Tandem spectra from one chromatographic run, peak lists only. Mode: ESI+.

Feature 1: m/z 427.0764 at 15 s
279.0387,100  261.0278,35  189.0075,17  219.0176,16  237.0281,15  170.9970,13  158.9968,10  177.0077,10  201.0073,8  280.0407,8  185.0125,8  203.0228,6  213.0072,5  143.0007,5  321.0498,5  297.0493,5  161.0119,4  194.9988,4  262.0307,4  195.0156,4  98.9759,4  116.9868,3  207.0174,3  231.0172,3  124.9927,3  140.9857,2  182.9970,2  281.0433,2  152.9854,2

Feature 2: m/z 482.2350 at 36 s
251.1390,100  299.1606,81  204.0871,54  281.1501,40  398.1902,36  173.1304,32  317.1738,27  279.1334,16  138.0532,16  300.1648,15  252.1385,15  428.2039,14  155.1204,13  186.0763,13  239.1407,12  168.0644,11  201.1238,11  212.1282,11  327.1542,11  269.1495,10  138.0899,10  197.1292,10  399.1898,10  303.1052,10  263.1387,9  222.0966,9  110.0619,8  205.0889,7  261.1197,7  253.1588,7  126.0581,7  309.1455,7  282.1521,6  311.1580,6  230.1409,6  140.0639,6

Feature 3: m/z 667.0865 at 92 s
622.0302,100  623.0275,20  540.0051,10  624.0353,3

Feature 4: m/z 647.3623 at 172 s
142.1231,100  441.2339,26  459.2438,22  271.1673,18  243.1706,18  512.2723,17  244.1267,17  340.1832,12  530.2912,11  647.3653,11  253.1564,11  442.2333,9  358.1945,8  143.1269,7  423.2221,7  272.1657,6  341.1940,6  431.2527,6  189.1226,6  513.2783,5  531.2833,5  322.1769,5  343.1611,5  312.1920,4  189.0837,4  413.2416,4  181.0991,4  460.2454,4  359.1936,4  361.1714,4  290.1680,4  173.0960,3  171.0758,3  494.2601,3  325.1574,3  272.1259,3

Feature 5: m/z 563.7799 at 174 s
244.1295,100  147.0760,26  245.1322,11  233.1297,8  377.2155,8  407.2314,7  280.1656,6  227.1035,6  246.1341,5  261.1216,5  181.0960,4  443.2496,4  504.2481,4  136.0711,3  192.1042,3  273.1382,3  127.0386,3  228.1064,3  130.0482,3  251.1465,3  308.1548,3  326.1682,3  389.2198,3  408.2102,3  234.1328,3  145.0506,2  310.1473,2  409.2050,2  290.1444,2

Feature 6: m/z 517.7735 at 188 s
244.1299,100  147.0761,45  246.1328,28  154.1225,24  315.1907,17  130.0511,14  245.1331,13  136.0746,13  513.2944,12  495.2789,12  227.1033,12  233.1290,11  228.1223,11  251.1375,10  360.1926,10  333.2069,8  369.2491,8  396.2069,8  309.1497,7  291.1337,7  70.0663,7  148.0791,7  253.1537,7  447.2618,7  327.1528,6  273.1233,6  350.1969,6  378.2101,6  496.2882,6  226.1229,5  247.1373,5  361.1904,5  408.2137,5  261.1208,5  307.1685,5  334.2049,4

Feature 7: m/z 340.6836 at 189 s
120.0812,100  129.1023,58  226.1196,18  121.0838,11  103.0554,11  84.0821,10  130.1062,6  209.0929,5  244.1282,4  157.0611,4  184.1090,3  313.1513,3  175.0691,3  331.1649,2  85.0873,2

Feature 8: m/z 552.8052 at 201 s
244.1290,100  147.0765,32  245.1311,13  130.0496,10  246.1337,9  227.1034,7  209.1273,7  70.0665,6  181.1332,5  419.2645,4  371.1859,3  293.1873,3  322.2083,3  449.2805,3  179.1158,2  308.1964,2  228.1250,2  273.1573,2  278.1863,2  211.1454,2  335.1619,2  148.0789,2  537.3821,2

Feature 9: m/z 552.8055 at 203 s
244.1291,100  147.0775,31  245.1310,11  227.1046,10  246.1317,10  70.0686,5  293.1853,4  169.1346,4  209.1302,4  130.0489,4  148.0781,4  309.1814,4  322.2074,4  179.1176,3  371.1871,3  353.1673,3  308.1965,3  419.2658,3  484.2650,3  181.1346,3  91.0389,3  343.1923,3  198.1154,3  291.1713,2  341.1717,2  210.1034,2

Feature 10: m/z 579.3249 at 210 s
244.1294,100  147.0767,30  245.1327,13  227.1035,7  129.1019,5  551.2825,4  70.0658,4  534.2523,4  324.1207,4  417.1814,3  533.2772,3  169.1299,3  561.3192,3  399.2188,3  130.0490,3  434.2005,3  569.2900,3  314.1315,3  523.2851,2  537.8109,2  381.2175,2  439.2449,2  452.2185,2  405.1761,2  84.0448,2  570.3135,2  148.0788,2  522.2717,2

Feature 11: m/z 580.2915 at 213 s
324.1568,100  133.0609,76  244.1287,65  86.0980,37  293.1857,36  246.1433,31  507.2481,31  411.1874,27  147.0784,26  420.2112,24  216.1241,22  195.1142,21  325.1563,20  330.6776,19  227.1037,19  263.1758,18  537.2586,18  291.1701,17  296.1598,16  234.1349,15  573.2760,15  311.1952,14  339.1930,13  450.2248,13  245.1321,12  489.2334,12  321.1816,12  519.2482,12  437.2405,12  303.1700,11  185.0928,11  393.2007,11  555.2656,11  326.6626,11  538.2528,11  344.6754,11

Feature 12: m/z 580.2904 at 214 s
324.1566,100  133.0604,78  244.1292,63  293.1865,35  86.0975,34  147.0776,34  216.1240,32  507.2461,31  246.1446,29  537.2569,29  263.1751,29  195.1128,25  234.1334,25  227.1028,24  296.1613,24  411.1863,21  321.1825,21  325.1596,19  330.6776,19  311.1984,19  450.2221,18  555.2644,18  573.2786,17  420.2125,17  468.2355,17  519.2435,17  70.0670,16  245.1317,15  212.1277,13  180.1024,13  437.2429,13  344.6730,13  157.0957,13  291.1692,12  321.6677,11  508.2489,11

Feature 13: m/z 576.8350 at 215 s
244.1293,100  324.1553,59  133.0616,52  147.0766,36  507.2444,23  293.1848,23  216.1235,20  86.0975,20  268.1294,19  296.1617,19  246.1453,17  227.1024,17  537.2567,16  263.1747,15  420.2155,14  70.0669,13  311.1919,13  450.2265,13  234.1341,13  573.2828,12  555.2666,12  245.1307,12  411.1861,10  157.0986,10  325.1624,9  468.2329,9  303.1685,9  519.2452,9  130.0486,9  330.6779,9  312.6632,8  286.1429,8  321.1812,8  329.2045,8  501.2656,8  199.1080,7

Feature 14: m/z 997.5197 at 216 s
569.2922,100  997.5193,45  570.2969,28  656.3243,23  865.4673,18  437.2389,9  324.1552,9  866.4710,7  657.3274,7  752.3782,7  526.2872,6  571.2997,6  411.1892,5  552.2695,5  455.2147,5  429.2360,5  213.1593,5  524.2689,4  472.2397,4  785.3687,4  411.2203,4  508.2731,3  185.1651,3  438.2401,3  342.2037,3  753.3810,3  653.3095,2  786.3683,2  867.4669,2  551.2839,2  325.1598,2

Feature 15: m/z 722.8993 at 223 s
244.1286,100  245.1310,19  147.0767,16  251.1312,6  680.8770,5  169.1349,5  227.1015,4  643.3924,4  695.8735,4  354.2020,4  281.1520,4  271.1599,4  696.3807,4  216.1374,4  225.1579,3  440.2488,3  299.1589,3  279.1314,3  681.3608,3  468.2549,3

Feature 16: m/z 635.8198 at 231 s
263.1382,100  110.0720,28  608.7988,20  264.1403,16  593.7906,16  627.3179,14  197.1289,14  554.7922,12  626.8182,10  400.1961,10  609.3105,10  70.0674,8  609.8102,8  235.1158,8  129.1012,8  228.0866,7  210.0787,7  305.1489,7  251.1534,7  382.1911,7  618.3171,7  353.1812,6  617.8080,6  602.7957,6  244.0894,6  599.7911,6  192.0620,6  627.8080,6  226.1205,6  594.3422,5  577.2964,5  351.1660,5  244.1307,5  379.2490,5  221.1413,5  535.7734,5

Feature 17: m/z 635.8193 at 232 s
263.1398,100  264.1417,24  608.8000,21  626.8122,18  554.8026,14  593.7943,13  609.3080,12  192.0677,11  110.0722,11  627.3238,10  617.8097,10  618.3114,10  129.1035,9  244.1240,9  434.2214,9  555.2983,8  400.2003,7  127.0363,7  594.3007,7  353.1764,6  197.1328,6  609.8087,6  555.7898,6  242.1605,6  209.0976,6  602.8042,6  133.0614,6  627.8053,6  354.1829,6

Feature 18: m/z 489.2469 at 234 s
403.1761,100  272.1356,76  166.0861,68  120.0811,54  315.1787,47  375.1843,33  255.1080,29  404.1808,22  101.0724,21  183.1233,20  70.0665,19  155.0824,18  227.1163,17  183.1513,17  293.1652,16  273.1364,14  121.0833,14  237.1195,14  386.1546,12  188.0934,11  84.0461,11  167.0872,10  472.2336,10  358.1614,10  405.1761,9  154.0964,9  157.1093,9  112.0875,9  172.1062,8  200.1472,6  316.1772,6  230.1110,6  182.0922,6  212.0992,5  211.1555,5  403.1184,5

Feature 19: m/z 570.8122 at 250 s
326.2082,100  229.1553,88  340.1616,55  226.1190,26  453.2458,23  230.1588,19  327.2109,18  309.1425,11  312.1654,10  281.1513,9  70.0661,9  341.1627,8  204.0871,7  291.1363,7  86.0981,7  299.1643,6  425.2524,5  198.1237,5  195.1111,5  295.1454,5  323.1361,5  454.2560,5  317.1657,4  115.0863,4  263.1394,4  282.1551,4  279.1340,4  227.1208,4  251.1364,4  243.1116,3  345.1614,3  436.2235,3  534.2634,3  363.1737,3  239.1351,2  346.1720,2

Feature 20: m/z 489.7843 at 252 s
229.1541,100  340.1620,96  226.1189,74  173.1295,61  326.2087,54  453.2458,33  425.2523,21  198.1223,19  230.1581,19  341.1652,17  312.1664,14  327.2148,12  227.1171,10  243.1070,10  166.0868,9  174.1339,9  86.0985,9  115.0869,9  437.2150,9  226.0845,9  426.2555,8  409.2169,8  323.1340,7  183.1514,7  229.1174,6  408.2271,6  70.0666,6  454.2534,6  201.1218,6  126.0541,5  200.1400,5  120.0803,5  198.0902,5  297.0920,5  357.1982,5  295.1324,5

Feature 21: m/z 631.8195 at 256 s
230.1125,100  371.1630,16  231.1166,15  337.2232,14  213.0872,13  70.0667,12  183.1469,12  341.1488,11  365.2195,11  399.1978,11  245.1264,10  609.3415,8  343.1734,8  389.1718,8  361.1816,7  234.1348,7  216.1240,7  585.2747,7  133.0616,6  313.1576,6  155.0808,6  615.2797,6  217.1282,5  338.2285,5  367.2296,4  400.2138,4  610.3492,4  325.1568,4

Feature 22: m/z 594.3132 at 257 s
245.1131,100  455.2664,34  342.1806,33  583.3212,33  307.1662,18  120.0797,15  472.2908,12  343.1846,11  246.1126,11  279.1701,10  456.2622,10  297.1782,9  584.3242,9  427.2646,8  217.1326,8  234.1354,8  195.1123,8  216.1222,7  101.0723,7  198.1148,7  314.1896,6  251.1769,6  148.0633,6  181.0954,6  70.0673,5  355.1561,5  358.2100,5  136.0754,5  209.0940,5  84.0443,5  211.1451,5  325.1713,5  555.3264,5  249.1604,5  428.2776,4  501.2765,4

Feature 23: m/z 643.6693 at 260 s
244.1298,100  333.0636,56  299.1627,23  281.1486,23  279.1353,21  147.0775,21  317.1730,20  378.2026,19  327.1561,18  426.2272,16  309.1483,13  408.2096,13  120.0804,13  252.1387,12  245.1314,12  326.2102,12  142.1226,12  571.2854,10  263.1405,9  541.2663,9  251.1404,9  444.2314,8  365.2212,8  345.1698,8  334.0669,8  129.1044,8  227.1023,7  136.0719,7  335.0667,7  229.1549,7  502.2831,7  616.3210,7  474.2829,7  379.2063,6  127.0898,6  337.2235,6

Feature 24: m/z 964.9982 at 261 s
244.1291,100  408.2129,25  955.9901,22  309.1453,20  955.4898,19  327.1551,18  378.2041,18  245.1326,17  426.2290,16  956.4900,13  281.1510,13  345.1644,12  299.1595,12  279.1349,12  937.9793,11  444.2362,11  571.2772,11  652.3417,11  733.8775,10  317.1749,10  541.2698,10  652.8480,9  147.0786,7  390.2053,7  409.2154,6  937.4814,6  734.3729,6  251.1388,6  379.2086,6  938.4806,6  922.9767,5  922.4703,5  427.2302,5  964.9927,5  816.4327,5  300.1884,5

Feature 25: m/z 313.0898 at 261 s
156.0770,100  156.0122,36  108.0448,33  311.0813,17  154.0616,12  218.0235,12  245.1041,10  155.0691,10  92.0506,9  157.0803,8  173.0589,7  127.0515,5  230.0798,4  157.0143,4  141.0531,3  157.0470,3  110.0607,3  109.0481,2  246.1121,2

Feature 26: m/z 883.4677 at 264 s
244.1294,100  300.1942,91  201.1240,60  883.4662,31  173.1286,27  245.1323,19  463.2542,18  217.1341,16  341.1805,14  652.3411,14  301.1960,12  136.0778,11  652.8511,11  816.4327,10  235.1424,9  147.0782,9  202.1259,8  408.1896,7  342.1831,7  531.2968,6  634.2590,6  226.1208,6  355.1699,6  227.1008,5  213.1225,5  233.1295,5  357.2157,5

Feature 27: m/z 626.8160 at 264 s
624.0364,100  623.0350,41  360.1933,27  120.0821,23  263.1391,22  625.0369,14  191.1205,8  542.0153,8  541.0133,8  361.1923,8  296.1955,7  279.1716,6  560.0309,6  623.9462,6  101.0722,6  264.1410,6  338.1356,6  622.0251,5  70.0689,5  276.1002,5  479.9993,5  477.9988,5  565.2292,4  540.0041,4  477.0023,4  225.1617,4  547.2092,4  395.1658,4  397.2499,4

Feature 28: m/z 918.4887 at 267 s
244.1298,100  271.1659,59  370.2357,55  352.2247,51  253.1563,41  243.1709,36  533.3026,21  225.1600,20  245.1341,18  371.2356,14  272.1680,13  733.8771,13  515.2875,10  652.3442,10  147.0766,10  130.0844,10  353.2306,9  217.1331,9  734.3801,9  909.4897,9  918.4888,8  816.4399,7  909.9830,7  254.1578,7  487.2940,7  652.8460,6  244.1701,6  534.3015,6  516.2902,6  734.8757,5  695.3481,5  357.2152,4  246.1350,4  120.0836,4  910.4865,4  603.8138,4

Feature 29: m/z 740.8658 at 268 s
263.1400,100  217.1344,21  231.1722,19  233.0948,19  226.1566,17  615.3572,16  245.1286,16  515.2833,15  185.0927,15  630.3619,13  714.3846,13  630.8687,13  443.7349,13  410.2119,12  458.7363,12  166.0878,11  615.8627,10  516.2830,10  500.2813,10  261.0909,9  70.0675,9  183.1491,9  395.2100,9  441.3105,9  211.1437,8  611.3303,8  167.0828,7  264.1407,7  389.2164,7  459.2468,7  610.8288,6  611.8260,6  515.7852,6  444.7446,6  410.7087,6  715.3875,6

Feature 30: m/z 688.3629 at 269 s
230.1142,100  213.0887,12  213.1246,11  337.2282,9  609.3386,9  183.1489,8  399.2070,8  365.2203,7  484.2469,7  231.1201,6  70.0681,6  338.2345,6  454.2368,6  293.1941,5  245.1258,5  366.2239,4  155.0866,4  595.3287,4  610.3462,4  136.0724,4  502.2641,4  133.0588,4  321.1680,4

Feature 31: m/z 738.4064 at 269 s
263.1393,100  213.1241,37  231.1715,34  233.0958,24  217.1340,24  515.2787,24  615.8597,23  630.3630,22  410.2115,21  441.3113,20  443.7356,18  500.7805,17  515.7828,16  500.2733,16  264.1436,16  226.1562,14  630.8685,14  395.2113,14  458.7400,13  211.1450,12  410.7118,11  631.3726,11  245.1329,11  644.0117,11  714.3871,11  572.3227,10  86.0984,10  720.8962,10  324.2299,9  459.2368,9  615.3561,9  166.0875,9  611.3301,9  185.0920,9  501.2823,9  633.3396,8

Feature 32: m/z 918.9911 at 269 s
244.1304,100  271.1650,71  370.2357,62  352.2252,31  243.1712,31  253.1549,24  130.0874,19  371.2402,18  652.8444,12  147.0801,12  225.1610,12  533.2972,10  515.2891,10  734.3773,10  353.2289,10  918.9870,10  734.8694,10  245.1322,10  254.1584,10  909.9868,9  487.3003,9  534.2963,8  235.1484,8  272.1690,8  245.1075,7  817.4459,7  733.8752,7  227.0998,6  909.4811,6  70.0659,6  217.1363,6  516.2934,6  130.0489,5  253.1256,5  261.1254,5

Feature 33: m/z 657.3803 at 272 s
231.1722,100  395.2083,83  419.2180,59  515.2839,51  86.0977,49  500.2760,46  410.2149,45  183.1505,44  419.7200,40  467.7444,40  395.7102,37  524.2880,37  443.7338,36  458.7424,35  381.2141,33  211.1462,31  630.3662,30  396.2169,29  405.2255,29  500.7789,29  410.7143,27  444.2366,27  615.8626,24  615.3582,24  70.0675,24  515.7836,22  630.8646,22  501.2832,21  404.7279,20  441.3140,20  557.3186,20  556.8174,19  468.2459,19  524.7902,17  459.2399,17  345.6862,16

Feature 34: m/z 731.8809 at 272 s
230.1145,100  337.2236,18  365.2203,16  609.3401,12  231.1170,12  213.0874,11  408.2146,10  594.3261,10  183.1495,9  399.2030,8  378.2071,7  252.1360,7  309.1440,7  155.0826,6  70.0675,6  571.2817,6  541.2739,5  245.1287,5  299.1603,5  426.2252,5  581.3463,5  366.2221,4  217.1356,4  327.1558,4  133.0612,4  338.2298,4  279.1369,4  610.3447,3  213.1265,3  345.1706,3  444.2404,3  595.3358,3  607.3011,3  342.1817,3  261.1237,3  317.1745,3

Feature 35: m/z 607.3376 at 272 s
230.1154,100  136.0773,54  337.2242,31  213.0845,20  155.0816,17  365.2187,16  199.1475,13  183.1494,13  185.1664,13  213.1609,13  231.1186,12  339.2038,12  217.1346,11  252.1337,8  86.0974,8  342.1812,8  399.2082,8  137.0784,7  388.1859,7  70.0664,7  475.2961,7  340.2029,6  245.1313,6  235.1458,6  358.2193,6  338.2282,6  528.2499,6  120.0833,5  84.0483,5  572.3416,5  215.1302,5  408.1966,5  447.2997,5

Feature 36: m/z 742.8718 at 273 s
230.1148,100  299.1618,19  263.1403,15  279.1401,14  327.1579,14  337.2293,13  251.1407,13  701.3514,13  281.1499,12  408.2095,12  213.0877,10  309.1512,10  231.1170,9  716.3635,8  317.1744,8  245.1309,7  594.3337,7  379.2068,7  609.3417,6  445.2431,6  155.0853,6  444.2349,6  183.1534,6  70.0677,6  204.0848,6  512.7425,6  587.2891,5  365.2208,5  345.1720,5  282.1551,5  378.1775,5  512.2502,5

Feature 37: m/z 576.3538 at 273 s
404.7289,100  390.7321,47  405.2317,45  231.1719,39  183.1505,32  86.0981,32  342.2057,31  155.0832,28  447.2747,23  391.2361,22  410.2560,20  356.2022,18  461.2722,18  211.1459,17  342.7064,16  331.1960,15  70.0677,14  467.2745,13  447.7750,13  405.7337,13  127.0869,11  461.7727,10  356.7044,9  441.3088,8  391.7346,8  232.1760,7  254.1555,7  283.1682,7  313.6953,7  327.6925,6  393.2287,6  317.1969,6  564.3342,6  229.1349,6  240.1611,5  439.2761,5

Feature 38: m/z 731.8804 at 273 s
230.1149,100  337.2290,19  365.2229,16  231.1191,14  408.2064,11  594.3284,10  183.1515,9  155.0826,9  609.3438,9  213.0892,8  399.2062,7  279.1344,6  252.1337,6  327.1560,5  378.2062,5  133.0621,5  610.3448,5  245.1317,5  309.1473,5  444.2359,5  571.2822,5  299.1642,5  338.2274,4  644.0143,4  581.3423,4  261.1235,4  426.2230,4  345.1669,3  201.1248,3  217.1368,3  360.1942,3  541.2778,3  543.2849,3  366.2176,3  120.0826,3  281.1478,3

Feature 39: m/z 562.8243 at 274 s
245.1161,100  229.1568,37  171.1491,36  199.1433,35  455.2667,31  342.1844,29  427.2785,16  195.1148,13  331.1803,12  234.1245,11  217.1329,11  472.2576,11  442.2484,10  472.2973,10  359.1749,10  329.1724,9  70.0676,9  169.1307,9  120.0795,8  246.1182,8  490.2682,8  555.3265,8  486.2873,7  72.0826,7  358.2164,7  197.1310,7  441.2498,7  360.1733,7  343.1900,6  355.1612,6  443.2583,6  235.1590,6  261.1625,6  298.2176,6  148.0621,5

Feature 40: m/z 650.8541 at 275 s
230.1148,100  201.1255,38  337.2259,32  300.1941,27  173.1296,21  365.2200,21  594.3289,15  155.0830,13  213.0880,13  231.1177,12  183.1505,9  609.3429,9  240.1721,8  217.1341,8  70.0667,7  245.1290,7  252.1333,6  133.0627,6  399.2058,6  301.1953,6  366.2177,5  136.0766,5  261.1255,5  610.3499,4  484.2934,4  463.2543,4  235.1450,4  202.1282,4  338.2294,4  581.3482,3  255.1723,3  408.1965,3  562.2682,3  595.3287,3  512.2902,3  232.1194,3

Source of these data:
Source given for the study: food metagenome
Acquired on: maXis
Material: blueberry kefir
Method: dilution 1x
Dataset: GFOP - subsets - Qemistree
Repository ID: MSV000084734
